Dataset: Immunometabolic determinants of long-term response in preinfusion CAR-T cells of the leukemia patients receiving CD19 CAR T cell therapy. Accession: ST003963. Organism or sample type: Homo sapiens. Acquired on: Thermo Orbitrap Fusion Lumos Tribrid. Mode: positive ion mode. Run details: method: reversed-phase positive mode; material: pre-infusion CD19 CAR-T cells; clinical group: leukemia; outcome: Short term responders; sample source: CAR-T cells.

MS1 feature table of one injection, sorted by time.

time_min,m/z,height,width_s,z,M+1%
5.37,198.1278,1.8e5,3,-,-
5.38,122.0964,1.3e6,4,-,-
5.43,213.1121,1.7e5,7,-,-
5.45,145.0680,4.4e5,30,-,-
5.49,124.0869,2.7e5,12,-,-
5.49,129.0730,1.8e5,24,-,-
5.49,341.1572,1.7e5,8,-,-
5.50,896.8622,5.6e5,3,-,-
5.50,815.6943,4.6e5,3,-,-
5.50,897.3621,2.9e5,4,-,-
5.50,747.7201,2.6e5,4,-,-
5.50,896.7620,2.2e5,5,2,111
5.50,841.3904,2.2e5,3,-,-
5.50,815.8763,2.0e5,4,-,-
5.50,271.1154,1.9e5,4,-,-
5.51,122.0964,1.4e6,5,-,-
5.51,118.0862,1.3e6,3,-,-
5.51,815.5118,6.1e5,3,-,-
5.51,113.9636,5.9e5,80,-,-
5.51,815.4206,5.5e5,3,-,-
5.51,815.6035,4.7e5,3,-,-
5.51,896.9618,4.6e5,4,-,-
5.51,815.3297,4.3e5,4,-,-
5.51,996.5114,4.1e5,3,-,-
5.51,1120.8244,3.5e5,3,-,-
5.51,178.2851,3.4e5,3,-,-
5.51,1120.6997,2.9e5,2,2,79
5.51,996.8465,2.5e5,3,-,-
5.51,893.9772,2.5e5,3,-,-
5.51,815.2394,2.5e5,3,-,-
5.51,1021.3281,2.0e5,3,-,-
5.51,896.6613,2.0e5,4,-,-
5.51,893.7262,1.8e5,5,-,-
5.52,897.0625,4.8e5,3,-,-
5.52,897.1622,3.5e5,4,-,-
5.52,996.4006,3.4e5,4,3,106
5.52,815.7850,3.1e5,3,-,-
5.52,1120.9501,2.9e5,4,-,-
5.52,747.5528,2.2e5,3,-,-
5.54,218.2115,2.7e5,4,-,-
5.54,894.0407,1.7e5,7,-,-
5.56,139.0753,3.1e5,10,-,-
5.58,121.0841,1.4e6,4,1,6
5.58,209.1002,1.3e6,3,1,11
5.58,253.0642,3.5e5,3,-,-
5.59,213.1131,2.3e5,4,-,-
5.60,1087.0316,4.3e5,3,2,67
5.60,1086.7804,3.3e5,3,2,90
5.60,1086.5310,1.7e5,3,-,-
5.62,329.1572,1.8e5,12,-,-
5.64,109.0648,2.1e5,11,-,-
5.66,165.0910,2.7e5,6,-,-
5.66,271.1519,2.0e5,3,-,-
5.67,188.0707,1.2e6,3,1,12
5.67,201.1023,9.1e5,3,1,25
5.67,159.0916,8.6e5,3,-,-
5.67,269.0898,8.5e5,3,1,13
5.67,130.0651,4.6e5,3,-,-
5.67,291.0717,4.1e5,3,-,-
5.67,229.0973,3.9e5,3,-,-
5.67,205.0971,3.6e5,3,-,-
5.69,111.0804,4.1e5,9,-,-
5.69,355.0638,3.2e5,3,-,-
5.69,679.3553,1.7e5,2,-,-
5.70,153.0911,3.5e5,13,-,-
5.71,122.0964,1.3e6,6,-,-
5.71,171.1015,1.9e5,12,-,-
5.72,271.1153,2.8e5,4,-,-
5.74,251.1256,1.7e5,4,-,-
5.75,211.1329,3.3e5,8,-,-
5.76,976.0878,3.3e5,3,-,-
5.76,1045.6647,2.2e5,2,-,-
5.76,976.2871,1.9e5,3,-,-
5.77,321.1310,2.9e5,5,-,-
5.77,975.8851,2.1e5,4,-,-
5.77,1126.0988,1.9e5,3,-,-
5.77,1045.8072,1.8e5,2,-,-
5.79,1125.8650,1.8e5,3,-,-
5.79,976.1535,1.8e5,3,-,-
5.79,1123.1114,1.9e5,3,-,-
5.79,1029.7731,1.7e5,3,-,-
5.80,1123.0217,2.5e5,3,-,-
5.80,1125.9397,2.2e5,3,-,-
5.80,1122.9301,1.7e5,3,-,-
5.86,1389.9432,1.9e5,5,-,-
5.87,1042.7102,3.1e5,4,-,-
5.87,893.8968,3.0e5,2,-,-
5.87,218.2115,2.9e5,3,-,-
5.87,1042.4605,2.6e5,2,-,-
5.87,962.8877,2.2e5,2,-,-
5.87,894.1080,2.1e5,4,-,-
5.87,893.7536,1.8e5,4,-,-
5.87,1137.4135,1.8e5,5,-,-
5.87,1250.7469,1.8e5,2,2,118
5.88,124.0869,4.3e5,3,-,-
5.88,962.5798,3.8e5,4,-,-
5.88,1137.3183,2.8e5,4,-,-
5.88,962.5036,2.5e5,4,-,-
5.88,1042.6284,2.4e5,3,-,-
5.88,962.8118,2.1e5,3,-,-
5.89,894.0405,3.6e5,3,-,-
5.89,962.7350,2.4e5,4,-,-
5.89,274.1650,2.1e5,6,-,-
5.89,140.0818,1.8e5,10,-,-
5.90,962.6571,3.9e5,5,-,-
5.90,1251.1521,3.3e5,6,-,-
5.90,1042.7937,3.0e5,4,-,-
5.90,1251.0520,2.1e5,4,-,-
5.91,962.3472,2.0e5,4,-,-
5.91,159.0836,1.8e5,26,-,-
5.91,122.0964,1.5e6,50,-,-
5.98,329.1572,1.7e5,10,-,-
5.99,185.1150,9.5e5,3,-,-
5.99,107.0702,2.2e5,3,-,-
6.00,197.1536,2.7e5,77,-,-
6.00,144.1747,2.1e5,3,-,-
6.01,227.1279,2.2e5,5,-,-
6.05,355.2410,1.7e5,25,-,-
6.06,244.2272,2.5e5,3,-,-
6.08,988.5874,4.1e5,3,-,-
6.08,948.5140,1.8e5,3,-,-
6.09,1050.4989,1.5e6,2,-,-
6.09,1200.2791,1.4e6,4,1,13
6.09,1200.0663,1.4e6,2,-,-
6.09,1050.2463,1.3e6,3,-,-
6.09,1292.6092,1.3e6,3,-,-
6.09,1120.5298,1.2e6,4,1,20
6.09,1050.3097,1.2e6,3,-,-
6.09,1292.3798,1.2e6,3,-,-
6.09,1050.3713,1.1e6,3,1,10
6.09,1292.4538,9.8e5,3,-,-
6.09,1292.2999,9.7e5,3,-,-
6.09,1292.7630,8.8e5,3,-,-
6.09,1400.3270,8.8e5,3,-,-
6.09,988.6475,8.3e5,2,-,-
6.09,1399.9917,7.8e5,3,-,-
6.09,1200.5709,6.8e5,2,1,25
6.09,1120.7315,6.6e5,3,-,-
6.09,1050.0570,6.0e5,3,2,161
6.09,1200.8521,5.9e5,3,-,-
6.09,1292.9190,5.2e5,4,-,-
6.09,1120.0621,5.2e5,5,-,-
6.09,1050.7493,5.1e5,2,-,-
6.09,1292.1467,4.6e5,3,1,56
6.09,1399.7401,3.8e5,3,3,307
6.09,1292.0646,3.6e5,3,1,72
6.09,988.7623,3.6e5,4,-,-
6.09,1399.8224,3.2e5,4,3,294
6.09,1400.6585,3.1e5,3,-,-
6.09,988.4689,2.9e5,2,-,-
6.09,1201.4934,2.1e5,7,-,-
6.09,988.9410,2.0e5,2,-,-
6.09,1119.3265,2.0e5,3,-,-
6.10,1050.4332,1.4e6,3,-,-
6.10,1120.6604,9.9e5,3,1,18
6.10,1199.9943,9.8e5,3,2,131
6.10,1050.1821,9.5e5,3,2,65
6.10,1199.9208,8.8e5,2,2,157
6.10,1050.6237,7.2e5,3,-,-
6.10,988.5253,6.5e5,2,-,-
6.10,1399.9052,6.0e5,4,3,167
6.10,1120.8625,4.7e5,3,-,-
6.10,1292.2206,4.5e5,5,-,-
6.10,988.7022,4.1e5,2,-,-
6.10,1119.9271,3.7e5,4,1,50
6.10,988.8819,3.5e5,4,-,-
6.10,1200.7808,3.0e5,3,-,-
6.10,1050.8103,2.4e5,3,-,-
6.10,1122.9954,2.3e5,5,-,-
6.10,1199.1368,2.3e5,3,-,-
6.11,1120.5957,1.2e6,3,1,20
6.11,1200.1350,1.1e6,4,2,82
6.11,178.2830,9.9e5,3,-,-
6.11,1292.8366,8.4e5,5,-,-
6.11,1292.6849,8.3e5,4,-,-
6.11,1119.9931,5.0e5,4,-,-
6.11,313.1806,4.6e5,30,-,-
6.11,1119.8602,2.7e5,2,-,-
6.12,184.2048,7.4e5,3,-,-
6.12,1292.9923,4.0e5,6,-,-
6.12,878.3124,3.7e5,3,3,84
6.12,1054.1748,3.5e5,3,-,-
6.12,146.1529,3.1e5,3,-,-
6.12,1117.3903,2.6e5,5,-,-
6.12,878.1445,2.5e5,2,3,150
6.12,1054.3735,2.3e5,3,-,-
6.12,203.2132,2.1e5,4,-,-
6.13,1053.9742,3.3e5,3,-,-
6.13,1053.7743,2.7e5,4,-,-
6.13,1129.9850,2.4e5,4,-,-
6.13,941.7367,2.1e5,3,-,-
6.14,1027.2583,2.5e5,3,-,-
6.14,1027.7160,2.2e5,3,-,-
6.14,1027.6248,2.2e5,4,-,-
6.14,1255.3109,1.8e5,3,-,-
6.14,1255.6474,1.7e5,4,-,-
6.15,1027.4422,3.5e5,3,-,-
6.15,941.8238,2.2e5,4,-,-
6.15,229.1065,2.2e5,4,-,-
6.15,1130.2862,2.1e5,4,-,-
